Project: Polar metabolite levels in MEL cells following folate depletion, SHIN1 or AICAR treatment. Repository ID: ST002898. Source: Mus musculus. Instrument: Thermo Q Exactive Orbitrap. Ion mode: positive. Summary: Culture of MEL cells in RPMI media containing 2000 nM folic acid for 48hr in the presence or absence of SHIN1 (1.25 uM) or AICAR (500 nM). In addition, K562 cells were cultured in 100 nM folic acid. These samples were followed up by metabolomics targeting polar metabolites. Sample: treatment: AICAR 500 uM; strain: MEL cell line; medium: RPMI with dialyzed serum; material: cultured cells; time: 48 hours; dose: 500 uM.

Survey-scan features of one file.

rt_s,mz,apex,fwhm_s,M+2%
258,203.053,3.7e6,16,-
258,136.062,3.1e6,7,-
261,141.114,7.4e6,7,-
261,120.066,5.9e6,10,-
262,180.087,2.8e8,9,-
262,113.071,5.6e7,9,-
262,118.066,6.1e6,13,-
262,162.076,4.7e6,40,-
262,200.120,3.0e6,27,-
263,143.082,2.6e8,18,-
263,125.071,1.0e7,18,-
263,136.062,5.4e6,7,-
263,214.119,4.4e6,33,-
263,130.050,3.5e6,21,-
272,167.045,3.8e6,16,-
272,137.035,3.2e6,17,-
272,370.135,2.6e6,21,-
273,217.082,8.1e7,16,1
273,199.072,2.1e7,16,-
273,141.114,2.1e7,18,-
273,191.067,4.8e6,17,-
275,173.092,1.5e7,16,-
278,335.106,5.5e6,13,4
278,261.108,2.7e6,21,-
279,118.066,6.5e6,53,-
279,261.001,2.9e6,20,-
281,240.072,7.5e7,14,2
281,245.027,2.6e7,26,-
281,205.035,1.6e7,14,2
281,410.110,3.2e6,18,9
282,382.079,7.8e6,13,-
282,278.087,4.8e6,21,-
282,188.056,3.9e6,16,-
283,470.095,2.0e7,15,4
283,469.099,4.6e6,16,-
284,475.051,4.5e6,18,-
286,220.118,2.0e7,30,-
286,289.056,7.2e6,16,-
286,353.117,7.4e6,28,2
288,155.045,3.6e6,18,-
288,344.045,2.6e6,30,-
289,241.155,5.1e6,26,-
289,628.175,2.9e6,17,-
290,354.103,3.4e6,27,4
293,166.087,8.0e7,17,-
293,120.081,4.0e7,17,-
293,201.087,3.2e7,36,-
293,175.111,1.1e7,17,-
293,128.102,3.9e6,17,-
295,176.114,1.5e8,16,-
295,129.105,5.4e7,17,-
295,111.081,3.0e6,17,-
296,202.091,2.7e6,34,-
300,150.076,2.7e6,29,-
305,180.087,1.3e7,11,-
305,254.125,4.0e6,16,4
306,148.061,3.0e7,60,-
308,253.117,2.6e6,19,-
312,173.092,6.4e7,6,-
313,132.102,3.2e6,6,-
315,120.066,9.4e6,30,-
315,282.119,5.1e6,27,-
316,137.046,9.0e7,16,-
316,250.092,2.8e6,3,-
318,159.028,5.7e6,14,-
318,112.059,5.4e6,6,-
318,139.119,5.3e6,7,-
318,130.069,3.3e6,6,-
319,247.093,8.3e6,22,-
319,118.066,4.8e6,36,-
321,173.092,2.5e8,9,-
322,130.069,7.4e6,4,-
322,83.060,3.9e6,7,-
323,155.082,7.2e6,16,-
325,174.096,2.3e7,16,1
326,159.077,2.8e6,7,-
328,111.055,2.4e8,16,-
328,129.066,1.6e8,17,-
332,308.098,3.6e6,27,4
332,133.105,3.4e6,17,-
336,92.110,4.5e6,17,-
338,159.077,8.5e6,14,-
338,517.201,3.6e6,13,-
339,259.104,2.8e8,16,1
339,127.062,1.8e7,17,-
339,110.035,1.4e7,17,-
339,281.086,1.2e7,16,1
339,242.077,8.6e6,17,1
341,260.101,2.9e6,17,-
343,192.087,4.1e6,20,-
348,162.076,1.3e7,9,-
348,173.056,4.4e6,7,-
349,204.123,3.9e6,19,-
352,171.077,6.5e6,42,-
354,259.093,2.6e6,29,-
354,130.050,2.5e6,29,-
355,173.056,8.3e6,30,-
355,304.151,4.0e6,20,-
359,86.097,1.8e7,12,-
361,132.102,6.2e7,20,-
361,139.119,4.0e7,20,-
361,231.098,1.1e7,26,-
361,171.077,7.2e6,9,-
361,92.110,6.0e6,20,-
365,137.046,1.9e7,20,-
365,86.097,1.4e7,6,-
365,269.088,6.3e6,17,-
365,307.114,3.6e6,26,-
367,171.077,8.8e6,63,-
367,113.071,5.4e6,9,-
373,277.103,3.0e6,20,-
374,102.055,2.0e7,10,-
374,292.114,3.6e6,13,-
377,138.076,2.6e6,13,-
378,185.092,1.1e7,20,-
380,205.097,4.5e6,20,-
381,120.066,3.0e7,39,-
381,150.059,7.6e6,24,-
381,125.071,6.7e6,17,-
381,142.098,6.7e6,12,-
381,188.071,3.9e6,20,-
384,203.103,3.1e8,17,1
384,156.072,8.6e6,24,-
385,102.055,2.8e7,14,-
385,141.066,6.2e6,6,-
393,102.055,2.8e7,20,-
394,204.087,6.5e6,19,-
394,244.079,3.6e6,23,-
394,341.156,3.0e6,16,3
394,186.076,2.6e6,22,-
395,222.097,6.4e6,20,-
395,143.082,2.6e6,33,-
397,159.077,5.0e7,14,1
397,141.066,3.4e7,14,-
403,224.113,3.8e6,17,-
410,212.095,1.9e7,101,-
411,146.045,2.6e6,15,-
419,113.071,1.0e7,8,-
420,173.056,5.2e6,14,-
420,307.114,5.0e6,22,2
420,195.038,3.8e6,17,-
424,202.119,8.9e6,29,-
431,146.165,4.8e6,34,-
433,170.129,4.9e6,9,-
436,201.040,3.2e6,14,-
438,124.100,1.9e7,14,-
438,118.086,1.9e7,18,-
438,271.093,1.8e7,7,1
438,113.071,1.2e7,9,-
438,201.087,6.7e6,11,-
438,130.050,6.2e6,11,-
438,242.114,4.9e6,9,-
438,77.091,3.6e6,11,-
438,190.108,2.6e6,16,-
440,189.040,3.2e7,11,-
440,157.061,8.7e6,9,-
440,129.018,7.8e6,11,-
440,244.095,4.8e6,9,-
440,231.098,4.4e6,11,-
440,204.051,3.7e6,9,-
440,228.098,3.1e6,9,-
440,211.022,2.8e6,11,-
442,195.062,5.5e6,14,-
442,160.024,3.9e6,14,-
442,116.067,2.9e6,11,-
442,134.061,2.8e6,9,-
442,178.035,2.7e6,14,-
445,116.071,4.7e8,18,-
445,122.085,1.0e8,16,-
445,117.074,2.7e7,18,-
445,70.065,9.0e6,18,-
445,121.081,3.6e6,18,-
445,75.076,3.0e6,16,-
447,292.114,6.7e6,8,-
447,241.155,6.3e6,18,-
447,116.067,3.5e6,14,-
447,116.074,2.8e6,16,82
447,116.075,2.8e6,18,82
449,177.051,8.1e6,14,-
449,113.071,7.3e6,14,-
449,145.025,3.4e6,11,-
455,261.108,1.6e7,14,1
456,247.093,5.5e7,16,1
456,263.076,5.5e6,16,2
456,176.056,3.3e6,14,-
458,192.109,4.7e7,14,-
458,182.081,4.0e7,14,-
458,165.055,8.0e6,14,-
458,174.085,7.9e6,14,-
458,136.076,7.4e6,14,-
458,145.100,6.8e6,14,-
458,187.072,3.2e6,14,-
458,191.106,2.7e6,14,-
458,123.044,2.6e6,14,-
463,354.103,2.4e7,19,2
465,189.087,2.8e7,16,1
465,206.103,1.8e7,14,1
465,89.035,9.4e6,7,-
465,230.027,5.0e6,18,-
465,190.035,4.7e6,18,-
465,171.077,3.4e6,16,-
467,217.082,9.6e6,16,-
467,225.072,6.8e6,18,-
467,376.085,3.8e6,35,-
467,208.045,3.7e6,18,-
472,89.035,5.6e7,9,-
472,257.077,9.3e6,11,1
474,162.113,1.7e7,14,-
477,89.035,9.2e7,11,-
477,177.062,1.6e7,11,-
477,118.086,4.5e6,39,-
481,274.104,7.4e6,11,2
481,207.061,3.3e6,16,-
482,385.129,6.1e6,11,4
488,810.134,3.4e6,14,10
490,261.108,5.2e7,11,1
490,249.108,1.0e7,14,1
490,173.092,6.9e6,14,-
493,166.054,1.1e8,16,5
493,198.089,1.2e7,14,-
493,149.027,9.0e6,16,4
493,171.064,7.0e6,16,-
493,174.063,6.9e6,16,-
495,172.067,1.5e8,16,-
495,154.044,1.1e7,16,-
499,203.067,6.7e7,11,1
499,185.056,1.6e7,14,-
499,173.056,8.1e6,20,-
499,167.045,4.7e6,14,-
499,137.035,3.6e6,11,-
502,104.107,4.0e7,16,-
502,171.113,3.4e6,257,-
504,178.071,4.6e7,11,1
504,247.058,1.9e7,11,1
504,344.091,4.2e6,10,4
504,160.061,2.5e6,11,-
506,159.027,2.3e7,14,1
506,154.071,3.3e6,11,-
507,314.054,8.3e6,10,3
509,298.094,2.3e7,15,2
509,297.098,5.5e6,15,-
509,254.051,3.8e6,7,-
509,305.098,3.0e6,13,-
511,333.093,5.4e6,11,3
513,303.049,5.9e6,15,1
513,331.077,5.9e6,11,-
513,148.061,4.0e6,27,-
513,235.093,3.9e6,16,-
513,118.086,3.3e6,39,-
515,166.071,6.4e6,27,-
515,320.098,4.8e6,18,18
515,104.071,3.4e6,68,-
515,334.077,3.0e6,8,-
515,277.103,2.7e6,11,-
518,212.095,7.7e7,14,4
518,219.098,6.9e7,14,1
518,147.029,1.6e7,9,-
518,165.088,1.1e7,20,-
518,198.098,8.0e6,9,-
518,147.040,7.5e6,9,-
518,234.061,6.0e6,9,-
518,174.040,5.5e6,9,-
518,221.113,4.8e6,14,-
518,233.077,4.8e6,11,-
518,713.068,4.5e6,9,-
518,192.051,4.2e6,11,-
518,711.071,4.0e6,9,-
518,308.078,3.9e6,7,15
518,291.052,3.9e6,7,1
518,190.035,3.7e6,9,-
518,715.065,3.6e6,9,-
518,194.103,3.2e6,23,-
518,201.087,3.2e6,14,-
518,129.018,3.2e6,9,-
518,204.051,3.1e6,9,-
518,195.062,3.0e6,11,-
518,239.139,2.9e6,27,-
518,210.061,2.7e6,9,-
518,208.046,2.5e6,9,-
518,202.035,2.5e6,9,-
520,203.053,9.3e6,11,-
520,274.092,5.2e6,7,5
520,159.040,3.8e6,9,-
520,180.087,3.4e6,11,-
521,276.192,1.1e7,9,-
522,120.066,4.9e7,16,-
522,125.076,1.0e7,14,-
522,102.055,6.2e6,18,-
522,74.060,3.0e6,11,-
527,156.077,2.0e7,16,-
527,225.048,2.6e6,14,-
529,336.088,5.4e6,24,-
529,310.113,5.1e6,11,3
529,125.000,3.0e6,9,-
529,86.060,2.6e6,9,-
531,203.067,3.1e7,16,-
531,132.077,3.8e6,14,-
531,185.056,3.6e6,16,-
533,441.163,3.0e7,14,3
533,260.114,2.6e7,17,-
533,280.092,1.8e7,20,-
533,262.103,1.6e7,11,-
533,402.133,3.3e6,16,-
535,258.096,1.5e7,16,-
535,361.087,3.4e6,17,-
536,132.066,1.2e8,18,1
536,90.055,6.3e7,9,-
536,104.107,1.3e7,14,-
536,258.099,1.2e7,16,-
536,129.066,1.2e7,9,-
536,258.092,5.6e6,15,-
536,184.074,5.2e6,18,-
536,283.110,3.5e6,14,33
538,258.110,2.2e9,16,-
538,515.213,8.3e7,10,4
538,284.106,1.4e7,12,-
538,362.084,1.4e7,18,-
538,259.108,7.4e6,18,-
538,125.000,5.7e6,11,-
538,86.060,4.9e6,11,-
538,537.196,4.8e6,10,-
538,261.605,3.5e6,12,-
540,258.088,2.5e6,14,-
542,446.160,2.6e6,19,-
545,129.066,2.3e7,9,-
545,217.130,3.2e6,14,-
545,177.051,3.1e6,9,-
547,154.057,5.7e6,11,-
548,376.129,8.9e6,10,4
549,187.035,3.9e6,9,-
549,320.091,3.4e6,15,-
551,170.058,2.0e7,11,-
551,146.093,1.4e7,14,-
553,348.070,8.4e6,10,3
554,169.059,7.5e6,11,-
556,147.077,5.4e8,14,1
556,130.050,3.6e8,16,-
556,84.045,1.8e7,14,-
556,101.071,5.1e6,14,-
556,148.074,4.3e6,16,-
556,171.077,3.3e6,14,-
558,664.117,3.9e7,11,6
558,332.562,2.1e7,11,-
558,147.072,3.9e6,14,-
558,130.045,2.5e6,11,-
561,123.055,6.7e6,18,-
561,87.055,4.0e6,9,-
563,133.061,6.5e7,9,-
563,243.098,8.9e6,23,-
563,249.108,4.2e6,23,-
565,155.043,8.3e6,9,-
565,116.034,5.8e6,11,-
565,177.040,5.1e6,14,-
567,87.055,5.7e6,7,-
570,90.055,1.0e7,14,-
570,136.061,4.9e6,11,-
570,233.077,4.0e6,16,-
570,473.120,3.2e6,10,2
571,277.103,4.8e6,8,1
572,190.071,7.6e6,9,-
572,132.066,6.8e6,11,-
572,166.071,2.8e6,16,-
572,162.076,2.5e6,14,-
574,258.110,5.4e7,5,1
574,148.061,7.4e6,9,-
574,104.071,5.8e6,11,-
574,118.086,3.9e6,48,-
579,308.091,1.0e8,11,4
579,384.115,2.8e7,9,3
579,106.050,1.1e7,14,-
579,157.170,6.2e6,34,-
579,229.082,3.0e6,11,-
580,298.097,2.7e6,10,-
581,212.095,2.2e7,20,4
581,76.039,1.2e7,14,-
581,330.073,7.4e6,11,4
581,175.072,3.0e6,11,-
582,399.145,6.3e7,9,4
583,216.063,2.1e7,14,-
583,146.165,4.8e6,30,-
586,102.055,1.4e7,16,-
587,399.130,3.4e6,8,-
588,130.050,8.9e7,14,-
588,148.054,3.3e6,11,-
589,258.110,7.8e7,5,-
589,441.176,4.9e6,5,-
590,148.061,4.3e8,14,1
590,84.045,1.8e7,11,-
590,184.065,1.2e7,20,-
590,184.067,9.2e6,18,-
590,206.055,8.6e6,20,-
590,185.071,5.7e6,20,-
590,154.074,4.9e6,14,-
590,184.063,3.9e6,20,-
590,184.006,3.4e6,20,-
590,184.139,3.1e6,7,-
592,184.074,1.7e9,20,1
592,125.000,5.6e6,18,-
592,550.207,5.0e6,11,-
594,367.139,2.1e8,12,2
